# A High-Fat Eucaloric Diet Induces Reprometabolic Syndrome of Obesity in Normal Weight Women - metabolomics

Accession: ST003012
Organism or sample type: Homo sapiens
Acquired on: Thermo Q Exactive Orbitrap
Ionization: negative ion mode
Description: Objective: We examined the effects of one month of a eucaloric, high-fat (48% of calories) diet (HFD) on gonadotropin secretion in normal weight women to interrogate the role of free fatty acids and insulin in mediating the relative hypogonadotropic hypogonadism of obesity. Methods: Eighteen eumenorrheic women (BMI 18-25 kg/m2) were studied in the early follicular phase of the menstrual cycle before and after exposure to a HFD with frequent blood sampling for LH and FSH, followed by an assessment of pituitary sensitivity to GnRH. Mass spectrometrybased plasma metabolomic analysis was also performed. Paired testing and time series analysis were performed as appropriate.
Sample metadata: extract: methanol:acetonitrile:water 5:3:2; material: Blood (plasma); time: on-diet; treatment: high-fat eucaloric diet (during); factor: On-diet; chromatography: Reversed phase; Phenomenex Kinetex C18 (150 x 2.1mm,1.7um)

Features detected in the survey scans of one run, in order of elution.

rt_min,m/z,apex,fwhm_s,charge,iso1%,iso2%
2.97,149.054,9.9e4,9,-,-,-
2.97,238.110,9.9e4,2,-,-,-
2.97,212.069,9.4e4,3,-,-,-
2.98,320.271,1.4e5,1,-,-,-
2.98,745.559,1.3e5,10,-,-,-
2.98,411.348,8.2e4,3,-,-,-
2.99,256.222,2.8e5,2,-,-,-
2.99,807.603,3.7e5,2,1,52,-
2.99,65.171,1.8e5,2,-,-,-
2.99,65.059,1.6e5,3,-,-,-
2.99,269.249,1.1e5,5,-,-,-
2.99,785.670,9.5e4,14,-,-,-
3.00,750.545,4.3e5,11,1,50,25
3.00,355.159,4.0e5,2,-,-,-
3.00,180.033,3.2e5,18,-,-,-
3.00,716.524,3.1e5,11,-,-,-
3.00,392.284,2.9e5,1,-,-,-
3.00,495.318,2.7e5,2,-,-,-
3.00,778.576,2.7e5,4,-,-,-
3.00,744.555,2.7e5,9,-,-,-
3.00,509.362,2.1e5,3,-,-,-
3.00,700.529,2.0e5,11,-,-,-
3.00,403.325,1.8e5,34,-,-,-
3.00,776.557,1.8e5,3,-,-,-
3.00,194.049,1.7e5,5,-,-,-
3.00,449.295,1.7e5,4,-,-,-
3.00,861.550,1.7e5,8,-,-,-
3.00,612.386,1.6e5,35,-,-,-
3.00,447.348,1.6e5,5,-,-,-
3.00,299.259,1.5e5,4,-,-,-
3.00,551.363,1.4e5,5,-,-,-
3.00,536.381,1.4e5,3,-,-,-
3.00,309.174,1.3e5,7,-,-,-
3.00,922.491,1.3e5,14,-,-,-
3.00,277.184,1.2e5,4,-,-,-
3.00,185.027,1.1e5,19,-,-,-
3.00,617.482,9.6e4,5,-,-,-
3.00,127.014,9.0e4,11,-,-,-
3.00,885.550,3.5e5,22,-,-,-
3.00,611.330,3.1e5,37,1,51,-
3.00,834.621,2.9e5,3,-,-,-
3.00,128.034,2.7e5,15,-,-,-
3.00,158.974,2.0e5,7,-,-,-
3.00,701.536,1.6e5,6,-,-,-
3.00,353.281,1.5e5,2,-,-,-
3.00,362.286,1.3e5,5,-,-,-
3.00,421.167,1.2e5,4,-,-,-
3.00,203.104,1.2e5,10,-,-,-
3.01,222.078,1.7e5,9,-,-,-
3.01,228.089,3.0e5,7,-,-,-
3.01,224.094,2.8e5,6,-,-,-
3.01,68.062,2.3e5,2,-,-,-
3.01,229.121,1.8e5,8,-,-,-
3.01,257.116,1.8e5,14,-,-,-
3.01,154.061,1.7e5,10,-,-,-
3.01,218.068,1.6e5,11,-,-,-
3.01,815.609,1.6e5,3,1,58,-
3.01,199.081,1.5e5,10,-,-,-
3.01,415.307,1.5e5,3,-,-,-
3.01,240.089,1.4e5,10,-,-,-
3.01,294.111,1.4e5,2,-,-,-
3.01,178.073,1.3e5,3,-,-,-
3.01,145.059,1.3e5,5,-,-,-
3.01,232.084,1.3e5,12,-,-,-
3.01,162.086,1.3e5,2,-,-,-
3.01,340.203,1.3e5,11,-,-,-
3.01,151.070,1.2e5,6,-,-,-
3.01,245.116,1.2e5,5,-,-,-
3.01,794.574,1.2e5,12,-,-,-
3.01,126.030,1.0e5,6,-,-,-
3.01,171.102,1.0e5,3,-,-,-
3.01,147.055,9.3e4,6,-,-,-
3.01,366.226,9.0e4,3,-,-,-
3.01,162.041,8.8e4,2,-,-,-
3.02,187.062,4.5e5,6,-,-,-
3.02,282.236,3.9e5,2,-,-,-
3.02,833.619,3.8e5,3,-,-,-
3.02,242.176,3.4e5,4,-,-,-
3.02,317.225,3.3e5,3,-,-,-
3.02,381.174,3.0e5,2,-,-,-
3.02,379.297,2.4e5,3,-,-,-
3.02,151.061,2.1e5,10,-,-,-
3.02,521.334,2.1e5,3,-,-,-
3.02,443.356,2.0e5,3,-,-,-
3.02,217.084,1.8e5,6,-,-,-
3.02,365.281,1.8e5,3,-,-,-
3.02,393.312,1.7e5,4,-,-,-
3.02,123.066,1.7e5,4,-,-,-
3.02,67.950,1.7e5,4,-,-,-
3.02,346.286,1.6e5,3,-,-,-
3.02,689.522,1.6e5,4,-,-,-
3.02,319.222,1.5e5,2,-,-,-
3.02,134.046,1.4e5,9,-,-,-
3.02,70.563,1.3e5,2,-,-,-
3.02,215.093,1.2e5,12,-,-,-
3.02,381.276,1.2e5,3,-,-,-
3.02,926.657,1.1e5,2,-,-,-
3.02,216.089,4.1e5,46,-,-,-
3.02,158.071,3.8e5,6,-,-,-
3.02,341.270,3.7e5,3,1,32,26
3.02,251.105,3.3e5,4,-,-,-
3.02,84.008,3.2e5,58,-,-,-
3.02,176.093,2.7e5,6,-,-,-
3.02,218.104,2.3e5,7,-,-,-
3.02,280.132,2.0e5,3,-,-,-
3.02,226.109,1.7e5,3,-,-,-
3.02,151.050,1.6e5,12,-,-,-
3.02,84.019,1.5e5,3,-,-,-
3.02,112.050,1.5e5,6,-,-,-
3.02,418.308,1.4e5,3,-,-,-
3.02,207.088,8.8e4,2,-,-,-
3.03,142.040,4.6e5,6,-,-,-
3.03,160.051,3.5e5,6,-,-,-
3.03,94.003,3.1e5,3,-,-,-
3.03,278.116,2.5e5,3,-,-,-
3.03,201.078,2.4e5,6,-,-,-
3.03,131.009,2.3e5,3,-,-,-
3.03,400.297,2.2e5,3,-,-,-
3.03,197.083,2.2e5,4,-,-,-
3.03,241.121,2.1e5,6,-,-,-
3.03,202.109,1.9e5,3,-,-,-
3.03,226.073,1.8e5,9,-,-,-
3.03,249.089,1.7e5,8,-,-,-
3.03,268.132,1.6e5,10,-,-,-
3.03,296.126,1.3e5,6,-,-,-
3.03,253.096,1.3e5,6,-,-,-
3.03,109.003,1.2e5,3,-,-,-
3.03,149.054,1.2e5,3,-,-,-
3.03,292.132,1.2e5,5,-,-,-
3.03,148.087,9.8e4,2,-,-,-
3.03,160.087,9.5e4,6,-,-,-
3.03,152.082,9.0e4,40,-,-,-
3.03,349.236,4.0e5,4,1,24,-
3.03,215.105,3.2e5,6,-,-,-
3.03,149.082,2.6e5,6,-,-,-
3.03,178.061,2.6e5,12,-,-,-
3.03,230.104,2.4e5,3,-,-,-
3.03,253.121,2.3e5,6,-,-,-
3.03,241.084,1.9e5,4,-,-,-
3.03,170.071,1.6e5,6,-,-,-
3.03,199.098,1.2e5,5,-,-,-
3.04,307.143,1.5e5,6,-,-,-
3.04,317.127,1.1e5,4,-,-,-
3.04,137.082,1.1e5,2,-,-,-
3.04,190.061,1.0e5,5,-,-,-
3.04,313.079,8.6e4,1,-,-,-
3.04,239.068,8.4e4,5,-,-,-
3.04,277.095,8.1e4,2,-,-,-
3.04,206.076,7.7e4,7,-,-,-
3.04,468.289,1.0e5,13,-,-,-
3.04,298.156,8.5e4,4,-,-,-
3.05,841.579,1.3e5,10,-,-,-
3.05,817.580,1.3e5,13,-,-,-
3.05,776.547,1.2e5,17,-,-,-
3.05,94.028,9.8e4,7,-,-,-
3.05,804.576,7.7e4,9,-,-,-
3.05,318.122,7.5e4,2,-,-,-
3.05,147.075,7.1e4,4,-,-,-
3.05,375.269,1.0e5,11,-,-,-
3.05,97.328,7.3e4,7,-,-,-
3.05,375.274,6.9e4,1,-,-,-
3.05,819.595,6.6e4,3,-,-,-
3.05,922.491,6.3e4,2,-,-,-
3.06,167.020,1.1e5,1,-,-,-
3.06,139.061,7.4e4,3,-,-,-
3.07,378.294,1.2e5,5,-,-,-
3.07,876.577,1.0e5,8,-,-,-
3.07,213.097,7.3e4,4,-,-,-
3.07,389.336,2.0e5,10,-,-,-
3.07,687.579,1.9e5,18,-,-,-
3.07,671.351,1.7e5,25,-,-,-
3.07,802.561,1.5e5,10,-,-,-
3.07,637.560,1.4e5,1,-,-,-
3.07,717.528,1.2e5,17,-,-,-
3.07,580.361,1.2e5,13,-,-,-
3.07,791.565,1.1e5,10,-,-,-
3.07,752.558,1.1e5,8,-,-,-
3.07,891.595,9.3e4,7,-,-,-
3.07,375.319,9.3e4,10,-,-,-
3.07,277.184,9.2e4,14,-,-,-
3.07,657.335,8.9e4,15,-,-,-
3.07,820.607,8.7e4,11,-,-,-
3.07,263.105,8.7e4,2,-,-,-
3.07,116.961,8.5e4,20,-,-,-
3.07,351.203,8.4e4,10,-,-,-
3.07,780.575,8.2e4,15,-,-,-
3.07,842.587,6.5e4,5,-,-,-
3.08,204.088,3.7e5,6,-,-,-
3.08,133.059,3.2e5,47,-,-,-
3.08,106.036,3.0e5,5,-,-,-
3.08,135.944,2.7e5,37,-,-,-
3.08,152.045,2.4e5,14,-,-,-
3.08,214.109,2.3e5,7,-,-,-
3.08,131.009,1.9e5,2,-,-,-
3.08,267.233,1.8e5,3,-,-,-
3.08,180.077,1.7e5,3,-,-,-
3.08,267.100,1.2e5,5,-,-,-
3.08,256.095,1.1e5,5,-,-,-
3.08,244.084,1.1e5,6,-,-,-
3.08,265.121,9.8e4,2,-,-,-
3.08,145.015,9.6e4,2,-,-,-
3.08,224.069,9.0e4,4,-,-,-
3.08,284.127,8.3e4,4,-,-,-
3.08,76.986,6.3e4,4,-,-,-
3.08,140.985,9.6e4,23,-,-,-
3.08,192.088,8.5e4,13,-,-,-
3.09,116.923,4.3e5,5,-,-,-
3.09,451.325,1.3e5,10,-,-,-
3.09,479.374,1.4e5,3,-,-,-
3.10,375.274,7.4e4,3,-,-,-
3.10,72.008,7.3e4,3,-,-,-
3.11,71.012,8.9e4,13,-,-,-
3.11,617.483,8.8e4,7,-,-,-
3.11,827.564,7.3e4,5,-,-,-
3.11,149.035,6.5e4,3,-,-,-
3.12,106.036,4.4e5,4,-,-,-
3.12,119.035,3.8e5,5,-,-,-
3.12,133.943,8.6e4,8,-,-,-
3.12,94.979,8.2e4,16,-,-,-
3.13,285.083,1.1e5,21,-,-,-
3.13,688.582,1.1e5,17,-,-,-
3.13,116.923,4.1e5,7,-,-,-
3.13,597.368,2.7e5,19,1,43,-
3.13,493.390,1.6e5,5,-,-,-
3.13,594.376,1.4e5,6,-,-,-
3.13,778.563,1.2e5,5,-,-,-
3.13,785.671,9.6e4,15,-,-,-
3.13,153.029,9.6e4,3,-,-,-
3.13,702.543,8.7e4,3,-,-,-
3.13,119.932,5.8e4,3,-,-,-
3.14,539.432,1.6e5,3,-,-,-
3.14,521.388,7.5e4,4,-,-,-
3.14,449.364,6.9e4,3,-,-,-
3.15,245.116,8.4e4,3,-,-,-
3.15,211.081,6.4e4,2,-,-,-
3.15,116.034,5.8e4,4,-,-,-
3.15,611.384,4.2e5,17,-,-,-
3.15,266.116,3.9e5,34,-,-,-
3.15,593.373,3.2e5,19,-,-,-
3.15,701.595,3.1e5,17,1,56,-
3.15,599.545,2.3e5,3,1,36,-
3.15,253.121,2.0e5,9,-,-,-
3.15,886.553,1.9e5,18,-,-,-
3.15,779.573,1.9e5,26,-,-,-
3.15,362.286,1.7e5,14,-,-,-
3.15,267.112,1.5e5,4,-,-,-
3.15,319.143,1.2e5,5,-,-,-
3.15,239.060,1.2e5,18,-,-,-
3.15,281.127,1.2e5,4,-,-,-
3.15,290.116,1.2e5,20,-,-,-
3.15,236.094,1.1e5,30,-,-,-
3.15,201.097,1.1e5,37,-,-,-
3.15,215.093,9.2e4,13,-,-,-
3.15,922.491,9.0e4,5,-,-,-
3.15,474.388,8.8e4,3,-,-,-
3.15,819.596,8.6e4,3,-,-,-
3.15,284.127,8.4e4,3,-,-,-
3.15,344.138,8.3e4,2,-,-,-
3.15,309.122,7.9e4,4,-,-,-
3.15,794.573,7.7e4,5,-,-,-
3.15,765.555,7.6e4,4,-,-,-
3.15,509.362,7.6e4,8,-,-,-
3.15,786.674,6.3e4,5,-,-,-
3.15,141.066,6.2e4,7,-,-,-
3.16,317.127,9.5e4,4,-,-,-
3.16,228.108,8.3e4,3,-,-,-
3.16,298.156,7.7e4,4,-,-,-
3.16,209.083,6.9e4,3,-,-,-
3.16,329.270,6.8e4,2,-,-,-
3.16,163.098,5.8e4,3,-,-,-
3.17,83.000,5.9e4,3,-,-,-
3.17,425.364,2.5e5,3,1,34,-
3.17,292.132,1.2e5,37,-,-,-
3.17,852.570,1.0e5,14,-,-,-
3.17,204.052,6.3e4,5,-,-,-
3.17,318.122,6.3e4,2,-,-,-
3.18,228.100,3.0e5,39,-,-,-
3.18,84.021,1.1e5,45,-,-,-
3.18,238.093,9.8e4,5,-,-,-
3.18,124.998,8.3e4,6,-,-,-
3.18,207.088,8.2e4,24,-,-,-
3.18,140.024,8.1e4,3,-,-,-
3.19,119.035,3.4e5,2,-,-,-
3.19,117.931,1.0e5,7,-,-,-
3.19,83.026,8.6e4,2,-,-,-
3.19,206.076,7.5e4,29,-,-,-
3.19,221.104,7.1e4,4,-,-,-
3.19,473.385,1.8e5,11,-,-,-
3.19,100.003,8.1e4,15,-,-,-
3.20,113.071,6.1e4,2,-,-,-
3.20,96.019,1.1e5,3,-,-,-
3.20,80.000,7.6e4,4,-,-,-
3.21,116.923,3.4e5,9,-,-,-
3.21,600.548,9.2e4,2,-,-,-
3.21,551.363,1.3e5,19,-,-,-
3.21,417.323,1.2e5,3,-,-,-
3.21,315.254,7.9e4,2,-,-,-
3.22,119.035,4.1e5,2,-,-,-
3.22,320.138,7.7e4,7,-,-,-
3.22,92.013,6.3e4,3,-,-,-
3.24,258.100,5.2e4,2,-,-,-
3.24,295.264,4.1e5,3,1,28,-
3.24,157.122,7.3e4,5,-,-,-
3.25,169.061,4.6e4,2,-,-,-
3.26,149.035,7.7e4,3,-,-,-
3.26,280.095,6.9e4,7,-,-,-
3.26,66.016,6.5e4,4,-,-,-
3.26,119.035,4.3e5,3,-,-,-
3.26,172.070,2.2e5,37,-,-,-
3.26,148.070,1.9e5,40,-,-,-
3.26,276.100,1.7e5,7,-,-,-
3.26,199.062,1.5e5,37,-,-,-
3.26,214.084,1.5e5,2,-,-,-
3.26,195.067,1.5e5,34,-,-,-
3.26,253.084,1.3e5,33,-,-,-
3.26,176.046,1.2e5,37,-,-,-
3.26,178.073,1.2e5,2,-,-,-
3.26,317.127,1.1e5,32,-,-,-
3.26,263.105,1.0e5,36,-,-,-
3.26,298.156,8.6e4,5,-,-,-
3.26,617.483,6.3e4,4,-,-,-
3.26,141.066,5.5e4,3,-,-,-
3.27,212.057,1.4e5,2,-,-,-
3.27,128.024,1.2e5,38,-,-,-
3.27,203.068,1.0e5,38,-,-,-
3.27,106.051,8.9e4,3,-,-,-
3.27,159.050,8.4e4,3,-,-,-
3.27,127.014,8.4e4,10,-,-,-
3.27,294.111,7.4e4,5,-,-,-
3.27,238.110,7.2e4,7,-,-,-
3.28,306.122,7.1e4,4,-,-,-
3.28,115.075,5.5e4,1,-,-,-
3.28,309.122,7.7e4,8,-,-,-
3.28,117.931,7.3e4,8,-,-,-
3.28,114.948,7.0e4,3,-,-,-
3.28,194.049,6.8e4,4,-,-,-
3.29,248.080,6.4e4,4,-,-,-
3.29,106.047,8.5e4,5,-,-,-
3.29,73.028,6.6e4,5,-,-,-
3.30,106.028,9.3e4,6,-,-,-
3.30,107.011,7.0e4,4,-,-,-
3.30,216.052,6.0e4,6,-,-,-
3.30,245.116,7.4e4,7,-,-,-
3.30,101.034,6.7e4,16,-,-,-
3.30,116.893,6.5e4,15,-,-,-
3.30,323.138,6.1e4,5,-,-,-
3.30,116.034,6.1e4,4,-,-,-
3.30,190.036,5.9e4,2,-,-,-
3.32,212.077,6.3e4,4,-,-,-
3.32,190.109,6.3e4,2,-,-,-
3.32,126.066,5.4e4,3,-,-,-
3.33,106.036,4.3e5,8,-,-,-
3.33,320.138,7.4e4,4,-,-,-
3.33,124.058,5.8e4,2,-,-,-
3.33,295.264,1.2e5,2,-,-,-
3.33,92.013,6.4e4,2,-,-,-
3.33,175.073,6.1e4,4,-,-,-
3.33,108.027,5.1e4,3,-,-,-
3.34,291.125,9.4e4,1,-,-,-
3.34,153.029,6.6e4,2,-,-,-
3.34,109.014,5.9e4,3,-,-,-
3.34,160.014,5.8e4,3,-,-,-
3.35,117.931,6.7e4,5,-,-,-
3.35,187.037,5.9e4,3,-,-,-
3.35,194.048,5.4e4,6,-,-,-
3.35,83.026,8.5e4,4,-,-,-
3.36,94.979,6.8e4,4,-,-,-
3.36,116.937,5.4e4,3,-,-,-
3.37,139.014,6.0e4,3,-,-,-
3.37,157.122,5.7e4,3,-,-,-
3.37,96.044,5.6e4,2,-,-,-
3.37,271.095,5.2e4,2,-,-,-
3.37,257.079,5.2e4,2,-,-,-
3.38,106.028,1.0e5,3,-,-,-
3.38,231.089,5.6e4,5,-,-,-
3.38,248.080,7.9e4,7,-,-,-
3.39,264.100,3.7e5,37,-,-,-
3.39,593.479,2.2e5,4,-,-,-
3.39,181.051,2.1e5,12,-,-,-
3.39,270.111,1.8e5,8,-,-,-
3.39,282.111,1.6e5,12,-,-,-
3.39,212.069,1.6e5,28,-,-,-
3.39,203.057,1.5e5,35,-,-,-
3.39,253.103,1.4e5,31,-,-,-
3.39,265.121,1.4e5,8,-,-,-
3.39,296.127,1.1e5,25,-,-,-
3.39,206.068,1.0e5,40,-,-,-
3.39,137.082,9.5e4,37,-,-,-
3.39,245.116,9.3e4,24,-,-,-
3.39,453.271,8.9e4,3,-,-,-
3.39,344.138,8.3e4,5,-,-,-
3.39,213.097,7.8e4,7,-,-,-
3.39,162.054,7.0e4,3,-,-,-
3.39,189.097,6.9e4,2,-,-,-
3.39,657.335,6.8e4,6,-,-,-
3.39,202.037,6.7e4,6,-,-,-
3.39,171.041,6.7e4,3,-,-,-
3.39,140.009,5.7e4,2,-,-,-
3.40,176.057,2.7e5,33,-,-,-
3.40,187.081,2.2e5,39,-,-,-
